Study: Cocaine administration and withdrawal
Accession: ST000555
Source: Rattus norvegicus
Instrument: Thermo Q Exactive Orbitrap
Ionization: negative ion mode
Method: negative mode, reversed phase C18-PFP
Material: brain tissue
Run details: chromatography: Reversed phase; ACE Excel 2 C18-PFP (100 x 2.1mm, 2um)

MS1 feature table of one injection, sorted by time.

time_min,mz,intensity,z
1.59,282.1,9.8e5,1
1.59,565.1,1.0e5,1
1.59,412.1,1.0e5,1
1.59,848.0,7.3e4,1
1.59,203.0,7.0e4,1
1.61,251.1,8.7e4,1
1.64,344.1,5.3e4,1
1.65,157.0,6.9e4,1
1.65,210.1,4.0e4,1
1.65,437.2,6.9e4,1
1.67,250.1,5.7e4,-
1.67,176.1,3.9e4,1
1.68,933.4,7.5e4,1
1.68,395.1,4.3e4,1
1.68,400.1,4.2e4,-
1.69,369.1,9.4e4,1
1.70,238.0,1.7e5,1
1.73,362.2,3.9e4,1
1.75,267.1,1.3e5,1
1.75,416.2,9.1e4,1
1.75,279.1,7.9e4,1
1.76,426.2,5.9e4,1
1.78,369.2,8.7e4,1
1.79,585.1,5.6e5,1
1.79,292.2,5.5e5,1
1.79,207.1,4.9e4,-
1.80,395.1,1.1e5,1
1.82,233.0,7.4e5,1
1.82,243.1,4.5e4,1
1.83,296.1,8.5e4,1
1.86,352.0,8.7e4,1
1.86,272.1,4.0e4,1
1.87,411.1,6.7e4,1
1.89,453.3,1.1e5,1
1.89,172.1,1.1e6,1
1.89,345.1,4.0e4,1
1.90,171.3,6.7e4,-
1.90,245.1,4.0e4,1
1.92,549.2,7.3e4,1
1.92,164.1,5.7e5,1
1.92,369.2,3.8e4,1
1.93,368.1,6.3e4,-
1.94,274.1,7.2e5,1
1.95,217.0,1.1e5,1
1.95,434.1,3.8e4,1
1.96,222.0,1.6e5,1
1.99,680.3,5.9e4,1
1.99,194.1,4.2e4,1
2.01,345.1,1.1e5,1
2.03,313.1,5.0e4,1
2.04,235.1,2.0e5,1
2.04,173.0,1.1e5,1
2.05,258.0,2.8e5,1
2.05,754.1,5.5e4,1
2.05,493.8,4.9e4,1
2.05,518.2,4.1e5,1
2.05,777.1,8.8e4,1
2.07,680.3,4.4e4,1
2.10,188.0,4.1e5,1
2.10,326.1,1.6e5,1
2.10,363.1,1.3e5,1
2.10,515.0,8.1e4,1
2.10,144.1,4.9e4,1
2.11,212.0,4.4e4,-
2.12,518.3,8.2e4,1
2.13,683.0,1.3e5,1
2.13,875.0,4.7e4,1
2.14,356.2,2.3e6,1
2.14,712.9,9.1e5,1
2.14,564.9,7.6e5,1
2.14,353.2,8.8e4,1
2.14,726.8,5.3e4,-
2.15,208.1,3.2e6,1
2.15,417.1,6.4e5,1
2.15,564.1,1.1e5,-
2.15,395.2,5.7e4,1
2.15,648.4,4.6e4,-
2.15,207.2,3.0e5,-
2.15,416.2,2.7e5,-
2.15,573.9,1.6e5,1
2.15,722.0,1.2e5,1
2.15,573.1,5.3e4,-
2.15,439.3,4.1e4,1
2.16,365.1,4.7e5,1
2.16,412.1,2.8e5,1
2.16,411.2,9.7e4,-
2.16,549.2,4.7e4,1
2.16,608.2,3.9e4,1
2.16,568.9,1.6e5,1
2.17,203.1,2.2e6,1
2.17,407.0,7.3e5,1
2.17,544.1,2.2e5,1
2.18,272.1,1.2e5,1
2.18,429.2,7.8e4,1
2.18,427.2,7.3e4,1
2.18,633.3,6.8e4,1
2.18,241.2,6.6e4,1
2.18,222.0,6.4e4,1
2.19,258.1,5.3e4,1
2.22,356.1,2.7e5,1
